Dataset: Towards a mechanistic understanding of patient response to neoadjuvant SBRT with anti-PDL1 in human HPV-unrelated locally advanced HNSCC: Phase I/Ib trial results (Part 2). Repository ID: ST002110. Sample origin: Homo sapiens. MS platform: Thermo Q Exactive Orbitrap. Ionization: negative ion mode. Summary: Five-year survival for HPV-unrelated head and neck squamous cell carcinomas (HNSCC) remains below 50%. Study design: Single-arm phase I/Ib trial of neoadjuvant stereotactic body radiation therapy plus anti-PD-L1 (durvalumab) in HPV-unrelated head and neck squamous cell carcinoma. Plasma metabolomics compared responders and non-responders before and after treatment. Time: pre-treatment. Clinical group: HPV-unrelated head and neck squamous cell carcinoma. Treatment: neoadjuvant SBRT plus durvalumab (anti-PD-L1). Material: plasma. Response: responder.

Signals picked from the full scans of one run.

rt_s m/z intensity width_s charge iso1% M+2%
107 341.003 2.3e4 4 - - -
107 312.175 2.1e4 2 - - -
107 127.112 2.0e4 3 - - -
107 161.063 2.0e4 2 - - -
107 307.053 1.7e4 4 - - -
107 227.201 1.6e4 9 - - -
107 162.933 1.6e4 4 - - -
107 236.971 1.6e4 2 - - -
107 201.113 1.4e5 3 - - -
107 141.091 7.8e4 2 - - -
107 469.227 3.9e4 2 - - -
108 248.080 1.5e5 2 2 24 -
108 237.022 9.3e4 2 - - -
108 227.038 7.2e4 2 - - -
108 239.039 7.1e4 2 - - -
108 240.081 1.8e5 6 - - -
108 471.242 1.2e5 2 1 27 -
108 115.919 9.9e4 7 - - -
108 225.113 9.0e4 2 - - -
108 175.024 7.9e4 2 - - -
108 229.054 7.7e4 2 - - -
108 144.922 7.6e4 5 - - -
108 267.073 7.1e4 6 - - -
108 231.033 6.0e4 2 - - -
108 300.044 6.0e4 4 - - -
108 160.935 5.5e4 8 - - -
108 301.041 5.1e4 4 - - -
108 235.117 4.8e4 2 - - -
108 377.022 3.6e4 4 - - -
108 351.076 3.5e4 2 - - -
108 255.033 3.2e4 2 - - -
108 353.032 3.1e4 4 - - -
108 273.171 2.9e4 5 - - -
108 469.163 2.9e4 2 - - -
108 261.024 2.5e4 2 - - -
108 193.086 2.3e4 4 - - -
108 196.842 2.2e4 8 - - -
108 223.101 2.1e4 3 - - -
108 171.946 1.9e4 6 - - -
108 399.186 1.7e4 3 - - -
